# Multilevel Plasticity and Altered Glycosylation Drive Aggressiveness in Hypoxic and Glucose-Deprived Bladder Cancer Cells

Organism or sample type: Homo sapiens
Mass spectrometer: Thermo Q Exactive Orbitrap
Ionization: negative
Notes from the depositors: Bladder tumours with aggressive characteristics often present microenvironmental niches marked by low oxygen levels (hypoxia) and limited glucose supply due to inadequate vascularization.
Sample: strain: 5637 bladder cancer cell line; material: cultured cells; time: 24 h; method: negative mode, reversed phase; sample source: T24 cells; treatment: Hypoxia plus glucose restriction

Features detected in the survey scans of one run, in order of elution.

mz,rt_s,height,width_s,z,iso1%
152.010,903,5.5e4,139,-,-
134.035,903,4.4e4,32,-,-
337.907,903,3.5e4,12,-,-
381.375,905,6.2e4,23,-,-
170.010,905,4.7e4,13,-,-
156.990,906,6.1e4,24,-,-
158.987,906,5.6e4,11,-,-
878.595,909,5.8e4,72,-,-
467.314,909,5.3e4,25,-,-
849.599,909,4.7e4,15,-,-
117.055,909,4.1e4,11,-,-
182.975,909,4.0e4,9,-,-
585.487,910,1.7e5,16,1,38
149.010,910,8.2e4,263,-,-
146.016,910,6.4e4,8,-,-
146.971,910,5.8e4,12,-,-
269.249,910,5.5e4,116,-,-
112.979,910,4.9e4,12,-,-
558.468,910,4.8e4,8,-,-
183.004,910,4.4e4,21,-,-
253.218,912,1.1e5,190,-,-
134.903,912,6.6e4,37,-,-
146.975,912,5.3e4,23,-,-
205.160,912,5.0e4,88,-,-
185.118,912,4.7e4,65,-,-
185.155,912,4.3e4,20,-,-
211.049,913,2.6e5,225,-,-
156.005,914,2.4e5,227,-,-
277.218,914,6.4e4,218,-,-
895.578,914,6.2e4,55,-,-
463.312,914,6.1e4,35,-,-
98.173,914,5.5e4,48,-,-
833.611,914,5.2e4,61,-,-
188.032,914,4.8e4,44,-,-
269.213,914,4.8e4,65,-,-
912.572,914,4.5e4,35,-,-
183.042,914,4.1e4,7,-,-
748.528,915,1.2e5,178,-,-
888.568,915,1.2e5,139,-,-
910.558,915,8.5e4,48,-,-
152.986,915,6.6e4,20,-,-
194.906,915,6.3e4,17,-,-
200.033,915,5.4e4,16,-,-
115.913,915,4.7e4,11,-,-
134.899,917,7.5e4,17,-,-
161.058,917,6.4e4,199,-,-
137.966,917,6.2e4,23,-,-
196.853,917,5.7e4,20,-,-
856.509,917,5.5e4,20,-,-
159.915,917,5.3e4,57,-,-
115.925,917,3.9e4,28,-,-
185.033,918,9.1e4,24,-,-
174.002,918,7.9e4,32,-,-
173.829,918,7.0e4,21,-,-
742.543,918,6.4e4,87,-,-
347.991,918,4.7e4,17,-,-
167.836,919,5.5e5,21,-,-
171.831,919,3.0e5,20,-,-
119.946,919,2.8e5,23,-,-
569.456,919,2.2e5,7,-,-
116.933,919,1.9e5,16,-,-
167.931,919,1.1e5,20,-,-
165.019,919,1.1e5,51,-,-
129.991,919,1.0e5,20,-,-
133.015,919,8.5e4,16,-,-
136.898,919,7.7e4,21,-,-
223.865,919,7.3e4,132,-,-
155.865,919,6.7e4,19,-,-
175.025,919,5.8e4,150,-,-
154.965,919,5.7e4,19,-,-
370.997,919,5.7e4,23,-,-
707.597,919,5.0e4,12,-,-
155.040,919,4.2e4,15,-,-
143.927,919,4.0e4,12,-,-
137.986,921,5.2e5,257,-,-
817.505,921,8.7e4,39,-,-
127.947,921,8.6e4,27,-,-
522.324,921,6.3e4,19,-,-
136.991,921,6.2e4,55,-,-
351.186,921,6.0e4,17,-,-
101.933,921,5.4e4,19,-,-
797.537,921,4.8e4,27,-,-
153.005,921,4.8e4,11,-,-
835.538,922,3.3e5,83,1,56
859.535,922,3.0e5,87,-,-
746.516,922,1.4e5,158,-,-
775.554,922,1.0e5,51,-,-
127.926,922,1.0e5,9,-,-
368.243,922,9.3e4,17,-,-
864.573,922,8.7e4,29,-,-
745.507,922,8.5e4,67,-,-
291.928,922,7.9e4,67,-,-
323.221,922,7.4e4,17,-,-
107.919,922,6.3e4,154,-,-
138.943,922,5.3e4,15,-,-
116.923,922,4.9e4,9,-,-
130.943,922,4.2e4,8,-,-
861.554,923,4.5e5,51,1,55
793.538,923,3.6e5,72,-,-
887.562,923,3.5e5,158,-,-
